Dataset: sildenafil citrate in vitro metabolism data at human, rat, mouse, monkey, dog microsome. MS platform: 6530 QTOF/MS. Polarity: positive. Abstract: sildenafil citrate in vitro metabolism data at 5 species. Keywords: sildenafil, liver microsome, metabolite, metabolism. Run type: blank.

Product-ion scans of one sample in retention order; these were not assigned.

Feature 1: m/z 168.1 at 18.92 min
peaks:
  100.8: 8
  103.0: 34
  111.1: 8
  112.8: 8
  120.0: 14
  130.2: 10
  133.5: 8
  154.1: 100
  154.8: 9
  154.9: 58
  160.9: 67
  162.2: 9

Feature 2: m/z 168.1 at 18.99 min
peaks:
  101.0: 100
  107.8: 6
  112.1: 6
  122.1: 24
  124.9: 12
  124.9: 8
  127.4: 11

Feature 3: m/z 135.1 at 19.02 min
peaks:
  100.9: 20
  106.1: 64
  109.3: 11
  121.1: 43
  122.1: 100

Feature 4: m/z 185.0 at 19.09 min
peaks:
  100.0: 2
  100.1: 5
  100.6: 3
  101.0: 100
  101.0: 3
  101.4: 2
  101.8: 3
  102.0: 15
  102.9: 3
  103.4: 2
  104.9: 2
  105.4: 7
  106.0: 11
  109.2: 5
  120.0: 10
  122.9: 14
  126.9: 6
  133.0: 12
  144.9: 8
  151.4: 3
  156.1: 6
  156.1: 6
  159.9: 7
  162.9: 7
  169.5: 2
  170.0: 9

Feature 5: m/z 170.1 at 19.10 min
peaks:
  102.9: 19
  105.7: 9
  111.4: 9
  123.1: 55
  140.9: 100
  156.1: 12
  159.0: 10

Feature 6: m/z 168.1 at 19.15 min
peaks:
  101.0: 35
  102.0: 16
  102.9: 100
  113.4: 16
  113.9: 62
  118.4: 16
  119.1: 18
  126.9: 58
  130.0: 98
  133.0: 34
  142.1: 19
  146.5: 21
  151.1: 23
  156.0: 18

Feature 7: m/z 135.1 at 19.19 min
peaks:
  102.1: 11
  105.0: 100
  105.2: 12
  106.1: 57
  109.4: 13
  112.7: 12
  124.6: 12

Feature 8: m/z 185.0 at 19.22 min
peaks:
  101.0: 100
  101.0: 2
  101.1: 3
  102.0: 12
  102.9: 4
  128.1: 6
  140.9: 6
  142.9: 3

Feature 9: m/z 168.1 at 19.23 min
peaks:
  103.0: 33
  105.0: 100
  105.0: 58
  108.0: 77
  109.0: 49
  112.0: 10
  112.2: 13
  113.0: 22
  121.0: 97
  143.7: 10
  154.3: 12
  157.0: 10
  158.8: 10

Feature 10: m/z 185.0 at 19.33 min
peaks:
  101.0: 100
  101.0: 3
  101.1: 2
  101.3: 3
  102.0: 8
  102.1: 7
  102.9: 10
  104.9: 13
  105.1: 2
  107.6: 3
  113.0: 13
  129.0: 7
  142.9: 2

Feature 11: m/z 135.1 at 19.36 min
peaks:
  101.0: 75
  104.0: 100
  104.0: 47
  104.2: 30
  105.0: 89
  107.0: 44
  115.5: 32
  120.1: 46
  122.3: 29
  124.2: 34
  128.8: 32

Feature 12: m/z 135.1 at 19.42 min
peaks:
  100.4: 15
  105.0: 42
  107.7: 11
  108.1: 10
  116.3: 9
  118.1: 11
  119.5: 9
  120.1: 100

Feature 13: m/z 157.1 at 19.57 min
peaks:
  101.0: 72
  102.0: 9
  103.0: 100
  103.8: 9
  111.8: 8
  117.8: 10
  118.9: 51
  121.0: 97
  130.4: 8
  132.0: 24
  140.9: 9
  144.1: 8

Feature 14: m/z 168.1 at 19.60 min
peaks:
  101.0: 86
  102.9: 38
  103.4: 8
  104.0: 100
  104.9: 28
  113.0: 9
  123.0: 15
  139.7: 8
  141.3: 8
  147.6: 8
  156.6: 9

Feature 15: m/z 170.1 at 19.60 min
peaks:
  101.0: 100
  102.5: 5
  102.9: 63
  116.5: 6
  123.9: 52
  126.9: 5
  130.8: 7
  131.0: 31
  141.0: 6
  141.9: 5
  160.7: 5

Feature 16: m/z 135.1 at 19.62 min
peaks:
  102.0: 60
  102.0: 45
  105.0: 57
  106.1: 62
  116.5: 16
  119.0: 16
  120.1: 100
  126.5: 15
  131.4: 13

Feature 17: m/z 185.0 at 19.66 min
peaks:
  101.0: 100
  102.0: 13
  102.9: 10
  103.0: 9
  111.1: 3
  121.6: 3
  140.9: 3
  158.7: 2
  171.1: 15

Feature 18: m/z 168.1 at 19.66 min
peaks:
  101.0: 85
  102.9: 11
  105.0: 100
  109.0: 42
  111.0: 41
  115.6: 9
  131.0: 12
  131.3: 8
  136.9: 9
  157.9: 37
  163.8: 9
  166.3: 10

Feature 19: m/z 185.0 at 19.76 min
peaks:
  100.2: 3
  100.4: 2
  100.5: 2
  101.0: 100
  101.1: 3
  102.1: 11
  104.9: 22
  110.3: 3
  111.0: 5
  117.0: 13
  123.9: 2
  126.9: 10
  128.8: 2
  142.9: 4
  160.9: 4
  163.9: 3

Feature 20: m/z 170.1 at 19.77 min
peaks:
  101.0: 100
  101.0: 10
  103.0: 40
  123.0: 43
  126.9: 70
  128.1: 50
  130.0: 45
  142.1: 22
  151.6: 14
  160.9: 16
  161.3: 15

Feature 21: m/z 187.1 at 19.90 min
peaks:
  101.0: 100
  102.0: 6
  103.0: 17
  103.6: 3
  104.0: 18
  106.9: 9
  117.5: 2
  120.1: 8
  126.3: 3
  131.0: 5
  133.0: 4
  138.9: 11
  143.0: 4

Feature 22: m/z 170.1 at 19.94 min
peaks:
  100.9: 7
  101.0: 32
  101.0: 59
  103.0: 70
  105.0: 9
  106.6: 9
  106.9: 31
  109.1: 40
  109.1: 9
  111.0: 37
  120.3: 6
  122.1: 43
  122.9: 7
  126.9: 11
  127.1: 11
  127.9: 19
  131.0: 30
  136.4: 7
  142.9: 25
  144.9: 100
  148.7: 6
  156.4: 5
  160.9: 52
  162.0: 6

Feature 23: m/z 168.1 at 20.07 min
peaks:
  102.1: 8
  103.0: 100
  103.0: 8
  103.3: 9
  106.5: 8
  124.5: 10
  127.9: 8
  129.0: 44
  130.0: 10
  130.5: 8
  144.0: 20
  148.5: 10
  155.6: 9
  157.2: 8
  162.6: 11

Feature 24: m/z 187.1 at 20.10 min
peaks:
  101.0: 100
  101.0: 6
  101.1: 3
  102.0: 14
  103.0: 30
  104.9: 8
  118.0: 3
  120.9: 3
  172.9: 9
  186.9: 2

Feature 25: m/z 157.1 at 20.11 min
peaks:
  101.0: 100
  101.1: 9
  103.2: 12
  109.3: 12
  119.7: 8
  129.1: 38
  131.8: 10
  142.7: 8
  143.9: 41
  144.8: 8
  151.9: 9

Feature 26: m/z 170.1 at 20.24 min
peaks:
  101.0: 9
  103.0: 7
  103.6: 9
  104.9: 17
  108.6: 7
  110.6: 17
  111.0: 29
  122.3: 5
  123.0: 44
  128.0: 6
  128.1: 18
  129.0: 8
  130.0: 6
  133.0: 100
  135.3: 6
  138.9: 9
  141.7: 8

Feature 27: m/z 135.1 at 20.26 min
peaks:
  103.0: 12
  105.0: 24
  112.5: 4
  112.7: 4
  114.9: 32
  115.0: 7
  118.0: 5
  118.3: 4
  120.1: 100
  120.2: 5
  121.1: 15
  121.2: 5
  131.3: 5

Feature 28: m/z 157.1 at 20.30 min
peaks:
  101.0: 53
  103.0: 29
  104.7: 8
  107.0: 100
  116.0: 68
  121.0: 17
  123.0: 37
  133.0: 22
  151.6: 21
  152.2: 10

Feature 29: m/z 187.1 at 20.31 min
peaks:
  101.0: 100
  101.3: 2
  102.0: 4
  103.0: 15
  103.8: 2
  103.9: 5
  104.1: 10
  104.9: 9
  106.9: 2
  121.0: 7
  127.0: 4
  129.0: 5
  131.0: 3
  131.9: 4
  132.9: 3
  174.9: 11

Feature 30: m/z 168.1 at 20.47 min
peaks:
  103.0: 32
  105.0: 100
  108.9: 37
  111.6: 47
  113.0: 24
  121.0: 84
  135.2: 20
  141.3: 24
  158.4: 22
  165.0: 28

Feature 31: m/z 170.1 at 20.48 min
peaks:
  103.2: 23
  104.9: 31
  105.0: 25
  106.3: 21
  109.0: 44
  109.6: 22
  110.5: 23
  120.9: 52
  122.4: 21
  123.1: 17
  128.1: 92
  128.2: 19
  129.8: 20
  131.6: 21
  131.9: 100
  133.0: 64
  133.0: 83
  133.1: 19
  134.9: 27
  138.4: 19
  145.7: 21
  156.0: 19

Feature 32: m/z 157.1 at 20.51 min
peaks:
  101.0: 54
  105.7: 30
  110.6: 26
  111.0: 33
  113.4: 35
  118.9: 100
  120.5: 36
  121.1: 60
  124.4: 31
  126.7: 23

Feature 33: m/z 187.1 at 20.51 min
peaks:
  100.9: 6
  101.0: 100
  101.1: 3
  102.0: 4
  103.0: 18
  103.3: 2
  103.9: 2
  115.1: 6
  118.0: 2
  119.0: 4
  119.1: 4
  120.0: 3
  126.9: 7
  129.0: 21
  129.0: 9

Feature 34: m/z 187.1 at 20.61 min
peaks:
  101.0: 100
  101.1: 3
  102.0: 10
  103.0: 19
  103.0: 6
  103.0: 2
  103.3: 2
  103.4: 2
  118.0: 2
  122.9: 16
  126.9: 6
  131.7: 2
  136.9: 3
  143.9: 8

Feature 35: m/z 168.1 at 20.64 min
peaks:
  101.0: 78
  102.5: 10
  107.0: 10
  116.9: 100
  118.9: 50
  119.2: 9
  120.1: 10
  123.0: 53
  131.0: 13
  140.0: 9
  143.4: 9
  145.1: 15
  162.9: 19
  164.1: 10
  167.9: 12

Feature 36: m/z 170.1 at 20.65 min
peaks:
  100.2: 6
  101.0: 36
  102.9: 11
  103.3: 5
  105.0: 100
  110.2: 6
  116.5: 10
  124.9: 59
  132.6: 8
  136.9: 42
  140.9: 8
  151.6: 12
  160.9: 55

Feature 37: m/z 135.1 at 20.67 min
peaks:
  101.7: 35
  103.0: 13
  105.0: 52
  106.1: 100
  106.5: 15
  107.8: 19
  107.9: 10
  111.3: 10
  111.6: 16
  122.0: 52
  123.8: 13
  124.5: 14
  128.5: 11
  131.0: 54

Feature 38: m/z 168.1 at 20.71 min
peaks:
  103.0: 100
  103.0: 12
  105.0: 45
  111.0: 13
  121.5: 9
  127.1: 15
  129.0: 49
  129.1: 15
  129.3: 10
  133.0: 16
  134.9: 29
  134.9: 12
  164.0: 16

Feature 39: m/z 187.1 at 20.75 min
peaks:
  101.0: 100
  101.0: 3
  102.0: 24
  102.1: 6
  103.0: 22
  104.0: 3
  104.1: 3
  105.0: 9
  121.0: 3
  137.9: 5
  160.1: 3
  170.9: 6
  180.2: 2

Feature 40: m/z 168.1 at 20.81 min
peaks:
  101.3: 13
  105.0: 11
  113.9: 8
  115.4: 10
  122.6: 8
  129.0: 42
  131.9: 33
  132.4: 8
  133.0: 100
  142.9: 79
  159.1: 9
  164.0: 10

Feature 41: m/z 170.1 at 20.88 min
peaks:
  100.9: 36
  105.0: 100
  105.3: 15
  111.5: 25
  114.5: 19
  116.2: 26
  118.6: 16
  128.1: 61
  137.0: 19
  140.7: 18
  147.6: 18
  150.0: 16
  161.4: 28
  164.0: 15
  165.4: 16
  170.2: 25

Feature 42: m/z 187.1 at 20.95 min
peaks:
  101.0: 100
  101.0: 3
  102.0: 11
  103.0: 6
  104.0: 3
  104.0: 7
  104.9: 11
  110.9: 2
  117.0: 4
  129.0: 2
  173.1: 7

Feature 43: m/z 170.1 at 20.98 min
peaks:
  101.0: 47
  101.0: 76
  103.0: 100
  103.8: 9
  109.0: 25
  109.2: 9
  114.0: 83
  121.0: 53
  121.1: 19
  123.0: 50
  123.8: 11
  140.0: 16
  141.1: 9
  150.8: 14
  154.5: 10
  159.5: 9

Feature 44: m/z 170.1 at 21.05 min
peaks:
  101.0: 100
  101.8: 20
  104.9: 30
  110.7: 9
  116.0: 59
  122.8: 13
  122.9: 52
  124.6: 11
  128.1: 19
  138.7: 10
  144.0: 39
  161.9: 34

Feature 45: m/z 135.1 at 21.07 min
peaks:
  100.3: 9
  102.0: 43
  106.1: 100
  106.1: 10
  114.2: 10
  114.4: 15

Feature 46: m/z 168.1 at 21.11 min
peaks:
  102.0: 100
  106.0: 82
  106.3: 11
  109.0: 62
  109.6: 22
  113.0: 33
  117.5: 13
  124.1: 21
  132.4: 11
  154.3: 18
  155.6: 11
  156.2: 14
  158.7: 12
  159.7: 21
  168.3: 17

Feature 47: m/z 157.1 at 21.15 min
peaks:
  101.0: 100
  101.0: 7
  102.0: 51
  102.7: 8
  102.9: 74
  104.0: 32
  109.4: 6
  113.0: 24
  115.1: 10
  120.4: 7
  120.8: 6
  121.0: 87
  121.6: 6
  133.7: 7
  141.6: 9
  144.1: 14
  145.7: 7
  147.1: 7

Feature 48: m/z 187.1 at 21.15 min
peaks:
  101.0: 100
  101.1: 2
  102.0: 27
  102.1: 5
  103.0: 21
  117.9: 7
  128.1: 4
  130.4: 2
  164.9: 6
  169.2: 2
  180.9: 9

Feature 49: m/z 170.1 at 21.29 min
peaks:
  100.0: 12
  100.2: 8
  101.0: 100
  103.0: 9
  105.5: 8
  109.9: 16
  124.8: 9
  125.0: 16
  127.7: 9
  137.6: 12
  158.9: 12

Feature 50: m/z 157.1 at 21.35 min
peaks:
  100.9: 100
  101.0: 10
  103.0: 87
  103.0: 10
  115.9: 10
  123.0: 81
  128.0: 96
  129.7: 11
  144.7: 15

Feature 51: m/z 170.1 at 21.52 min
peaks:
  101.0: 67
  102.0: 25
  102.4: 9
  103.0: 100
  104.9: 32
  105.0: 51
  113.0: 44
  116.9: 10
  125.2: 9
  133.0: 41
  142.1: 27
  142.8: 11
  142.9: 12
  143.9: 9
  144.2: 18
  163.9: 11
  170.3: 9
